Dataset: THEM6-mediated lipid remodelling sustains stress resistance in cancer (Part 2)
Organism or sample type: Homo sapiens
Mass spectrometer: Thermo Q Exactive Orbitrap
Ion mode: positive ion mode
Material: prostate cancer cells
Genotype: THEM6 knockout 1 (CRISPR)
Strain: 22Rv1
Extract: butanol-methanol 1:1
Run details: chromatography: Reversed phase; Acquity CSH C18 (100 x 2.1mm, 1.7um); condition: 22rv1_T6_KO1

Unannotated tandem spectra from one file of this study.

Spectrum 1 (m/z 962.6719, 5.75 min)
(956.859 9688)
(565.515 10000)
(135.042 8652)
(87.123 8594)
(71.904 6953)

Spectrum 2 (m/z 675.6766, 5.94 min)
(545.418 732)
(404.757 844)
(338.341 10000)
(321.315 2467)
(310.028 648)
(303.305 703)
(251.140 744)
(243.832 625)
(184.074 5376)
(117.091 714)
(83.914 604)

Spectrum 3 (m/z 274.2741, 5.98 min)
(274.274 10000)

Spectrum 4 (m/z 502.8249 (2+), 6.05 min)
(621.999 438)
(522.053 428)
(404.848 7637)
(386.837 10000)
(368.826 2949)
(306.870 1542)
(284.889 4299)
(266.879 1484)
(164.930 2856)
(91.368 720)
(88.112 1340)

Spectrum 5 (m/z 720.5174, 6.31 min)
(720.514 531)
(468.308 2168)
(184.073 10000)
(104.107 573)

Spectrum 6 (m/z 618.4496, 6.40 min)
(466.421 454)
(466.235 463)
(375.876 406)
(311.258 10000)
(308.198 1975)

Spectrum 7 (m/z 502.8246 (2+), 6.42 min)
(950.216 465)
(593.071 401)
(404.848 7583)
(386.837 10000)
(368.827 2015)
(306.870 716)
(284.889 6382)
(266.878 2251)
(164.930 3008)
(88.112 1935)

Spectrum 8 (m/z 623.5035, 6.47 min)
(623.504 10000)
(542.471 1501)
(426.829 1919)
(408.820 1335)
(348.337 1541)
(109.102 1197)
(95.086 1981)
(93.070 1199)
(91.054 2083)
(85.101 1200)
(83.086 2063)
(81.070 1166)
(67.054 1195)
(59.918 1025)
(58.084 1035)
(57.070 997)

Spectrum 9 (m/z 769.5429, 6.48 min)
(769.546 10000)
(497.307 1133)
(459.244 776)
(431.214 1057)
(187.833 517)
(182.085 588)
(69.055 479)
(67.979 518)
(54.050 418)

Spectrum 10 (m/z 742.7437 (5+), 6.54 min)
(671.439 877)
(644.764 1664)
(614.547 1055)
(546.785 10000)
(528.775 5371)
(510.775 900)
(389.994 717)
(292.122 691)
(281.556 580)

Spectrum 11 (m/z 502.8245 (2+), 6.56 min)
(547.059 410)
(545.055 453)
(404.847 8701)
(386.837 10000)
(368.829 2466)
(306.871 587)
(284.888 6787)
(266.878 1771)
(164.930 2175)
(88.112 2732)

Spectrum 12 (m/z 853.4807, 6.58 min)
(853.479 6895)
(604.249 772)
(433.940 737)
(286.991 10000)
(236.737 658)
(186.951 749)
(184.074 670)
(162.026 649)
(157.076 683)
(125.159 577)
(114.897 654)
(78.110 559)
(64.954 545)
(63.000 557)

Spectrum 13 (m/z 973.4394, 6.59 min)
(853.480 10000)
(813.410 639)
(614.513 600)
(466.292 568)
(435.990 607)
(406.946 705)
(286.990 6714)
(168.112 544)
(165.982 539)
(68.023 595)

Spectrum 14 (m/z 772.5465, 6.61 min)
(772.558 662)
(589.481 907)
(575.089 510)
(355.733 452)
(347.192 479)
(184.954 436)
(184.073 10000)

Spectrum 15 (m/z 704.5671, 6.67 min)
(185.077 621)
(184.073 10000)

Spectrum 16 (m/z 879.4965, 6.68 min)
(879.496 7305)
(297.129 517)
(286.990 10000)
(270.078 490)
(251.833 467)
(228.823 445)
(211.812 626)

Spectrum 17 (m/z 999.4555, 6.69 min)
(995.549 957)
(879.495 10000)
(710.678 807)
(583.402 781)
(529.818 738)
(464.786 806)
(286.990 5854)
(259.989 731)
(258.191 730)
(176.208 633)

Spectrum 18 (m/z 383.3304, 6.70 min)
(383.331 10000)
(365.319 1182)
(284.888 6377)
(266.878 4736)
(262.908 1107)
(244.896 465)
(177.127 1096)
(164.930 9072)
(142.948 1138)

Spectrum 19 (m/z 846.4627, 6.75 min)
(726.504 10000)
(667.432 3831)
(446.311 2057)
(223.844 1768)
(220.822 1929)
(146.982 3977)

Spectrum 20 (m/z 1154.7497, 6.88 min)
(747.409 2067)
(745.285 3164)
(635.279 2345)
(579.220 10000)
(563.228 1805)
(393.998 1622)
(301.733 1581)
(97.865 1559)

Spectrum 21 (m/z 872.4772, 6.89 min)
(752.514 10000)
(693.445 3408)
(569.455 3572)
(471.082 2117)
(470.193 2114)
(341.413 2152)
(86.097 2039)

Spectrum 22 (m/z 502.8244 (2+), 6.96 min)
(549.000 422)
(404.848 7285)
(386.837 10000)
(368.827 2290)
(345.933 414)
(306.872 859)
(284.889 5752)
(266.878 1525)
(164.930 2852)
(88.112 4111)

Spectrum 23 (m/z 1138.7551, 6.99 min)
(843.529 1321)
(787.478 1730)
(785.349 789)
(731.416 4670)
(729.292 3635)
(711.275 889)
(675.350 5137)
(619.289 4507)
(563.228 10000)
(416.313 421)
(340.068 496)
(219.173 858)
(214.072 402)

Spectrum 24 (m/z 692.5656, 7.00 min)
(185.077 438)
(184.073 10000)

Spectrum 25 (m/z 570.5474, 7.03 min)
(570.547 10000)
(476.876 820)
(467.411 661)
(281.350 645)
(176.159 690)
(83.086 759)
(76.099 630)
(71.086 760)

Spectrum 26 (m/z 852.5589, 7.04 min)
(824.349 660)
(570.548 1153)
(534.451 548)
(502.689 515)
(375.771 604)
(332.009 528)
(283.020 10000)
(281.875 469)
(184.074 798)
(150.020 558)
(116.920 464)

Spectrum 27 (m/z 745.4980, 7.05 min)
(612.780 953)
(433.233 10000)
(424.959 848)
(313.273 6431)
(228.734 720)
(120.966 3657)
(116.962 762)
(109.929 674)
(87.919 872)
(56.910 626)

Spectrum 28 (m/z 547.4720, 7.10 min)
(547.474 10000)
(524.988 1222)
(480.096 1162)
(255.853 970)
(245.072 968)
(237.223 1694)
(225.152 901)
(135.118 1136)
(123.117 1177)
(109.100 973)
(95.085 1276)
(83.086 1074)
(81.114 836)
(81.070 1076)
(69.070 1312)
(67.900 763)

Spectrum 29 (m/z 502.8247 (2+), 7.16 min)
(953.218 541)
(942.819 467)
(857.323 524)
(842.489 519)
(645.923 454)
(543.663 467)
(404.847 8711)
(386.837 10000)
(368.827 1853)
(319.516 480)
(306.870 944)
(284.889 5474)
(266.877 803)
(205.100 485)
(164.929 3010)
(108.421 475)
(91.374 859)
(89.122 445)
(88.112 4783)
(83.783 470)

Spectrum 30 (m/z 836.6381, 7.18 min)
(742.525 708)
(335.618 620)
(192.929 573)
(167.393 711)
(114.609 601)
(113.759 539)
(91.588 561)
(91.367 2546)
(88.112 10000)
(77.462 482)
(72.360 507)
(58.767 501)

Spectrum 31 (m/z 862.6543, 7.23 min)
(660.724 449)
(513.617 428)
(438.919 424)
(317.704 443)
(228.995 406)
(102.893 410)
(88.112 10000)

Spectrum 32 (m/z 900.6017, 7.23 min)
(900.602 10000)
(873.834 580)
(787.140 568)
(738.547 679)
(667.837 598)
(491.254 615)
(229.133 550)
(191.949 390)
(87.925 578)

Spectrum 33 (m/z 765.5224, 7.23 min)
(765.515 1428)
(624.506 2247)
(623.690 1048)
(488.583 1058)
(448.665 1007)
(219.892 1013)
(184.073 10000)
(150.828 1199)
(150.029 1020)
(145.910 949)
(79.998 1111)

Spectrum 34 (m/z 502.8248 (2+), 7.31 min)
(979.701 469)
(825.351 465)
(638.697 403)
(571.275 415)
(566.680 406)
(404.848 7671)
(386.837 10000)
(368.826 2202)
(306.870 872)
(284.888 6157)
(266.878 2004)
(167.114 442)
(164.930 1774)
(91.367 1836)
(88.112 4524)

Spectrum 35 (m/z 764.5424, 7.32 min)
(764.537 501)
(592.527 893)
(570.544 1041)
(195.003 10000)
(184.073 1078)

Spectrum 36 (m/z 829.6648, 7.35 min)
(694.991 630)
(184.073 3064)
(88.112 10000)
(78.983 493)
(74.886 569)

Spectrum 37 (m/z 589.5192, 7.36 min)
(589.524 10000)
(582.165 1495)
(280.740 1511)
(244.974 1465)
(109.101 1476)
(95.086 1577)
(83.086 1664)
(82.003 1193)
(81.070 2445)
(67.054 1229)
(57.971 1186)

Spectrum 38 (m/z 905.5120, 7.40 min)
(905.515 5518)
(628.530 992)
(469.363 784)
(286.990 10000)
(260.924 641)
(81.946 605)
(81.888 595)

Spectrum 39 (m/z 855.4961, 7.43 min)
(855.497 6128)
(631.297 493)
(305.005 426)
(286.990 10000)

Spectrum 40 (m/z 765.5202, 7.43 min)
(765.518 1155)
(731.523 763)
(695.079 550)
(624.506 3398)
(543.374 597)
(529.068 537)
(340.293 550)
(339.291 827)
(277.138 473)
(195.003 928)
(184.073 10000)
(128.127 431)
(107.053 450)
(56.995 420)

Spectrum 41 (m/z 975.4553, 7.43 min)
(975.448 1122)
(855.499 10000)
(769.716 718)
(752.490 951)
(710.699 771)
(658.773 853)
(446.242 875)
(331.808 812)
(286.991 6655)
(250.310 717)
(172.860 700)

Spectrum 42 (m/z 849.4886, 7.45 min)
(589.516 1481)
(551.500 1281)
(405.237 1361)
(390.871 1172)
(313.274 1484)
(298.992 10000)

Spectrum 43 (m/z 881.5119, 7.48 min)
(881.514 5498)
(286.990 10000)

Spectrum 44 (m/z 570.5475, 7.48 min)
(570.550 10000)
(362.732 1458)
(314.165 1584)
(109.101 1586)
(89.060 1377)
(85.101 1481)

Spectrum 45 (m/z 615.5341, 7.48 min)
(615.534 10000)
(548.780 2318)
(451.826 2207)
(357.280 2520)
(340.230 2319)
(339.292 2272)
(325.798 2727)
(149.059 2015)
(109.101 2961)
(92.983 2238)
(67.054 1847)
(62.958 2035)

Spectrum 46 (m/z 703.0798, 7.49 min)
(184.073 10000)

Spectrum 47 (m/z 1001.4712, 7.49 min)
(881.515 10000)
(667.511 613)
(649.718 632)
(286.989 6782)
(80.056 596)

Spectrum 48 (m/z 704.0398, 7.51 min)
(184.073 10000)

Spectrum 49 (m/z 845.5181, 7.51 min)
(725.558 9297)
(666.479 10000)
(650.549 1398)
(542.487 5957)
(326.919 1373)
(208.945 1240)
(123.943 1074)
(77.887 1103)

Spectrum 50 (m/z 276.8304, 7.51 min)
(249.116 10000)
(124.075 8799)
(74.095 7900)
(55.041 8237)

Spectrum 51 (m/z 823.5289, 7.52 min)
(725.555 7334)
(666.487 10000)
(590.525 1309)
(542.489 5835)
(468.463 1429)
(360.894 1273)
(188.956 1188)
(177.085 1113)
(96.108 1186)
(86.097 1597)
